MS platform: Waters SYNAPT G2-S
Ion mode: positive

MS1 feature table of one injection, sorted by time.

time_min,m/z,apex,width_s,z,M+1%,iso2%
11.11,810.753,7.3e2,37,-,-,-
11.11,302.078,6.9e2,47,-,-,-
11.11,870.758,6.5e2,37,-,-,-
11.11,827.649,6.5e2,30,-,-,-
11.11,180.112,6.5e2,35,-,-,-
11.11,213.089,6.4e2,30,-,-,-
11.11,385.234,6.2e2,10,-,-,-
11.11,813.693,6.0e2,37,-,-,-
11.11,241.203,5.8e2,31,-,-,-
11.11,912.746,5.8e2,34,-,-,-
11.11,241.235,5.6e2,41,-,-,-
11.13,856.742,2.0e3,213,-,-,-
11.13,816.711,1.5e3,52,1,41,-
11.13,875.787,1.2e3,208,-,-,-
11.13,205.120,1.2e3,66,-,-,-
11.13,901.727,6.9e2,15,-,-,-
11.13,399.250,6.4e2,82,-,-,-
11.13,174.102,6.2e2,33,-,-,-
11.13,910.732,5.9e2,33,-,-,-
11.13,837.771,5.8e2,6,-,-,-
11.13,185.082,5.7e2,28,-,-,-
11.13,365.157,5.0e2,9,-,-,-
11.15,177.093,2.5e3,7,-,-,-
11.15,191.107,1.1e3,10,-,-,-
11.15,150.067,9.8e2,211,-,-,-
11.15,265.178,7.4e2,5,-,-,-
11.15,830.668,6.5e2,18,-,-,-
11.15,150.078,6.3e2,12,-,-,-
11.15,196.119,5.8e2,37,-,-,-
11.15,148.074,5.2e2,12,-,-,-
11.17,138.066,1.2e3,211,-,-,-
11.17,803.698,9.4e2,66,-,-,-
11.17,844.740,7.8e2,96,-,-,-
11.17,339.182,7.8e2,33,-,-,-
11.17,212.092,6.0e2,24,-,-,-
11.17,189.098,5.8e2,11,-,-,-
11.19,209.104,7.7e2,41,-,-,-
11.19,179.108,6.3e2,109,-,-,-
11.19,201.089,6.2e2,16,-,-,-
11.19,338.342,5.8e2,41,-,-,-
11.21,284.295,2.6e3,5,-,-,-
11.21,768.471,2.6e3,6,2,86,-
11.21,758.004,2.4e3,4,2,68,-
11.21,765.994,2.1e3,6,-,-,-
11.21,776.459,2.0e3,4,2,80,-
11.21,855.682,9.4e2,40,-,-,-
11.21,851.787,6.0e2,38,-,-,-
11.23,738.471,2.5e3,5,2,76,-
11.23,538.490,1.5e3,219,-,-,-
11.23,796.737,1.2e3,211,1,56,-
11.23,113.108,6.6e2,47,-,-,-
11.23,913.749,6.0e2,14,-,-,-
11.24,705.981,1.3e3,14,2,60,-
11.24,725.515,1.0e3,8,-,-,-
11.24,207.125,7.7e2,94,-,-,-
11.24,274.177,7.0e2,38,-,-,-
11.24,409.184,6.0e2,79,-,-,-
11.26,691.444,1.5e3,4,-,-,-
11.26,702.992,1.3e3,4,2,124,-
11.26,154.097,1.3e3,213,-,-,-
11.26,705.470,9.8e2,4,-,-,-
11.26,171.099,6.6e2,59,-,-,-
11.26,606.552,6.2e2,35,-,-,-
11.28,680.978,2.0e3,4,2,94,-
11.28,683.456,1.4e3,4,-,-,-
11.28,154.116,1.2e3,213,-,-,-
11.28,684.471,9.6e2,10,-,-,-
11.28,521.455,7.3e2,56,-,-,-
11.30,658.965,2.6e3,6,2,91,-
11.30,661.443,1.5e3,5,-,-,-
11.30,164.082,9.5e2,211,-,-,-
11.30,820.671,8.2e2,62,-,-,-
11.30,177.127,6.7e2,5,-,-,-
11.31,385.234,2.5e3,5,-,-,-
11.31,647.416,1.9e3,6,-,-,-
11.31,639.428,1.7e3,6,-,-,-
11.31,177.077,9.7e2,111,-,-,-
11.31,339.289,8.5e2,138,-,-,-
11.31,205.109,8.2e2,121,-,-,-
11.31,123.076,7.2e2,54,-,-,-
11.34,617.417,1.9e3,5,2,83,-
11.34,576.506,1.5e3,210,-,-,-
11.34,640.441,1.1e3,5,-,-,-
11.34,187.126,6.3e2,9,-,-,-
11.34,399.249,6.0e2,15,-,-,-
11.36,900.799,2.2e3,213,-,-,-
11.36,595.402,1.8e3,5,-,-,-
11.36,125.071,1.1e3,213,-,-,-
11.36,195.124,1.0e3,217,-,-,-
11.36,139.087,8.4e2,95,-,-,-
11.36,156.113,6.4e2,82,-,-,-
11.37,570.912,2.4e3,5,2,66,-
11.37,581.376,1.3e3,4,-,-,-
11.37,595.916,1.0e3,6,-,-,-
11.37,247.130,7.7e2,89,-,-,-
11.37,910.732,6.7e2,49,-,-,-
11.39,548.899,1.8e3,4,-,-,-
11.39,573.390,1.3e3,4,-,-,-
11.39,192.088,1.0e3,211,-,-,-
11.39,827.653,8.4e2,78,-,-,-
